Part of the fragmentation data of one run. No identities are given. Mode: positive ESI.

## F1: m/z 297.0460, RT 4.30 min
[283.1281, 1080] | [282.1210, 1428] | [257.0954, 10000] | [256.2625, 3723] | [255.0872, 1071] | [255.0368, 1453] | [239.0817, 1069] | [239.0365, 1862] | [215.1526, 1656] | [147.1176, 1149]

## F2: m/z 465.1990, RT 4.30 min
[465.2029, 10000] | [448.2838, 4509] | [444.2469, 5593] | [431.1865, 4214] | [427.1540, 4679] | [403.1166, 4966] | [385.1413, 4739] | [325.0790, 6277] | [280.1098, 4446] | [133.1018, 4339]

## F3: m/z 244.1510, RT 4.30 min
[229.0997, 10000] | [209.0722, 5421] | [206.9070, 5530] | [203.0598, 9550] | [188.9124, 6259] | [185.0663, 5400] | [166.0143, 6760] | [160.9066, 6872] | [157.0693, 6201] | [149.0952, 6814]

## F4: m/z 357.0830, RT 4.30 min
[341.0160, 5688] | [339.1610, 6074] | [327.0821, 10000] | [317.1667, 6619] | [315.1125, 4579] | [313.1288, 9337] | [311.1096, 8213] | [277.0858, 5688] | [229.0326, 4428] | [161.0574, 4485]

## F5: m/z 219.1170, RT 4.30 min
[201.1289, 5568] | [201.0490, 7334] | [193.1020, 6810] | [181.0461, 4923] | [179.0284, 4004] | [147.0814, 3728] | [137.9838, 4087] | [131.0866, 4708] | [96.9603, 10000] | [95.9748, 4420]

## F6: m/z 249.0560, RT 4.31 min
[233.0780, 4757] | [231.0737, 7536] | [211.0932, 8862] | [206.9212, 5272] | [192.0500, 5490] | [191.0665, 8126] | [188.9171, 5109] | [188.9013, 10000] | [185.1339, 5126] | [105.0726, 5050]

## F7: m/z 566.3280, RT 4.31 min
[483.0947, 1961] | [455.0112, 2451] | [433.0155, 2386] | [374.0877, 4881] | [365.1476, 2099] | [354.2327, 1849] | [337.1044, 4107] | [325.1053, 10000] | [277.0981, 1848] | [167.0710, 2172]

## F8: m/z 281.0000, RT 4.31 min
[265.1079, 2487] | [243.0814, 8590] | [241.1002, 9754] | [241.0500, 4545] | [239.0846, 10000] | [225.0723, 2770] | [223.0735, 2591] | [202.0472, 5051] | [172.8591, 2576] | [81.0673, 3420]

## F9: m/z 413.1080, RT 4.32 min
[383.0602, 2221] | [382.1003, 3282] | [381.0991, 10000] | [367.1344, 3311] | [353.0979, 3439] | [349.0703, 2116] | [338.0793, 3580] | [277.0920, 2502] | [277.0756, 1959] | [241.0735, 1652]

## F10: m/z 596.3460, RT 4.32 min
[596.3532, 2576] | [577.3036, 1615] | [555.2895, 1417] | [551.1939, 950] | [367.1403, 1194] | [352.1170, 993] | [326.0613, 948] | [296.0972, 2275] | [236.0362, 948] | [184.0734, 10000]

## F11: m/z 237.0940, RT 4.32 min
[219.1384, 7544] | [197.9264, 10000] | [195.9347, 9494] | [195.1174, 5300] | [195.0556, 6198] | [194.9599, 7861] | [181.0822, 5719] | [179.1013, 4960] | [167.0519, 8758] | [153.0240, 5553]

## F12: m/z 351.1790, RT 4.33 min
[337.1635, 1554] | [335.1785, 6715] | [333.2509, 1612] | [333.1701, 2187] | [323.0922, 1976] | [317.1674, 2343] | [313.1164, 2603] | [309.1239, 1615] | [269.0466, 7319] | [251.0370, 10000]

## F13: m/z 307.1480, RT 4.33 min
[302.1937, 2710] | [291.2043, 1086] | [269.0953, 2791] | [267.0807, 10000] | [251.0837, 1567] | [249.0710, 1689] | [227.0380, 5366] | [225.0242, 1260] | [219.0723, 1248] | [102.0977, 1069]

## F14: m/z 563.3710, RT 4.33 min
[545.2476, 5607] | [527.3137, 4633] | [513.2629, 6503] | [397.1035, 5851] | [378.1083, 4794] | [316.2039, 4550] | [311.1198, 9835] | [279.1214, 4876] | [254.0919, 10000] | [184.0735, 8613]

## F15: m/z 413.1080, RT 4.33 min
[397.1855, 4085] | [383.0531, 10000] | [381.0967, 3424] | [373.1654, 4142] | [367.1772, 6016] | [363.1282, 3242] | [331.1807, 3569] | [277.0869, 3908] | [241.0730, 3637] | [235.0613, 3155]

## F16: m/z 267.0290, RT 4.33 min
[253.0901, 3982] | [253.0705, 10000] | [238.0215, 5274] | [236.0681, 9625] | [235.0614, 4119] | [227.0903, 6003] | [227.0468, 3807] | [209.1274, 2946] | [209.0863, 3019] | [208.0777, 3807]

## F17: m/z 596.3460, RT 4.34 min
[596.3469, 10000] | [557.3062, 4487] | [500.3847, 5376] | [499.1959, 6147] | [397.0998, 4541] | [385.1761, 7153] | [335.1060, 5430] | [295.0948, 7358] | [184.0716, 4817] | [151.0422, 8613]

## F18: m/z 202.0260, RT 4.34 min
[202.0255, 4486] | [185.0303, 6388] | [175.0637, 4828] | [173.0924, 4579] | [162.0007, 10000] | [160.0438, 7124] | [145.1035, 5649] | [145.0934, 4828] | [145.0647, 6726] | [120.9745, 6412]

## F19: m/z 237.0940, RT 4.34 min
[197.0765, 2800] | [197.0412, 3323] | [195.9315, 10000] | [195.1183, 1808] | [195.0609, 1472] | [183.1213, 1898] | [171.0692, 2267] | [169.1006, 1757] | [151.0363, 2983] | [122.9333, 3022]

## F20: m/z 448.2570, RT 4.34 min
[432.1197, 6936] | [431.2278, 5859] | [411.2285, 5777] | [410.2897, 10000] | [403.1720, 6686] | [389.2303, 9795] | [369.2532, 9279] | [293.1589, 8459] | [272.0588, 6152] | [249.1347, 6795]

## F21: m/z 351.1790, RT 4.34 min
[351.1773, 2067] | [335.1775, 3534] | [333.1612, 2100] | [317.1668, 1443] | [313.1223, 4267] | [271.0627, 5636] | [270.0581, 2112] | [253.0518, 10000] | [251.1208, 1583] | [197.0236, 1794]

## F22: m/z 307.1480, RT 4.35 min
[307.1494, 2566] | [269.0990, 10000] | [267.1209, 1616] | [267.0953, 1343] | [267.0707, 3059] | [266.0556, 1367] | [251.0826, 2264] | [249.0713, 1401] | [227.0386, 1934] | [170.0554, 1306]

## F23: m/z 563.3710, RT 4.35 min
[554.1372, 6812] | [547.2835, 5034] | [545.3447, 4978] | [467.0493, 10000] | [411.2151, 5667] | [387.0559, 5309] | [386.1214, 4937] | [351.1858, 7562] | [281.1166, 5000] | [117.0303, 6059]

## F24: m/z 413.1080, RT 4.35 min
[385.1253, 5039] | [375.1747, 3765] | [374.1779, 5049] | [372.0419, 3987] | [371.1765, 10000] | [369.1231, 6323] | [349.0648, 4062] | [335.1808, 5112] | [333.1655, 5664] | [308.1165, 4875]

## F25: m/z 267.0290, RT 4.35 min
[253.1011, 7499] | [236.0709, 8442] | [229.1031, 10000] | [229.0252, 6023] | [225.0775, 7273] | [209.0793, 9124] | [207.0628, 6561] | [173.0979, 6843] | [123.0413, 8611] | [119.0829, 6617]

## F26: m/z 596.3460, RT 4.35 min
[596.3464, 10000] | [578.3098, 9935] | [557.3058, 6418] | [556.1385, 6380] | [382.1335, 7305] | [381.1795, 6810] | [349.1570, 7567] | [307.1052, 6467] | [161.0555, 6516] | [137.0607, 6794]

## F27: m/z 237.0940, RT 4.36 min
[237.0949, 3816] | [209.1386, 5219] | [197.9251, 9425] | [197.1336, 3907] | [197.0752, 4688] | [195.9325, 10000] | [195.0562, 3676] | [185.1021, 3415] | [181.0874, 3662] | [177.1013, 3443]

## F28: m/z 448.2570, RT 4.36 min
[431.2758, 9943] | [429.1438, 10000] | [417.1398, 6481] | [413.2331, 6011] | [409.1704, 9409] | [407.0308, 6266] | [388.9719, 6582] | [317.1674, 6238] | [316.0395, 6137] | [147.0394, 6707]

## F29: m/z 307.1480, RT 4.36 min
[307.1509, 2693] | [291.1683, 1625] | [291.1160, 1443] | [271.1731, 1401] | [269.0968, 10000] | [267.1163, 2262] | [267.0761, 2908] | [251.0866, 2179] | [227.0375, 2107] | [221.0379, 1460]

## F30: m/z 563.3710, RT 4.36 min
[548.2054, 4834] | [547.2700, 5250] | [545.2878, 4253] | [536.2802, 4912] | [416.1303, 5088] | [383.1145, 4253] | [374.9864, 4492] | [349.2018, 6465] | [331.1079, 5029] | [147.0457, 10000]

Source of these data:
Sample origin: Lecanicillium psalliotae
Acquired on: Xevo TQ MS
Run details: medium: brown rice; strain: H35
Project: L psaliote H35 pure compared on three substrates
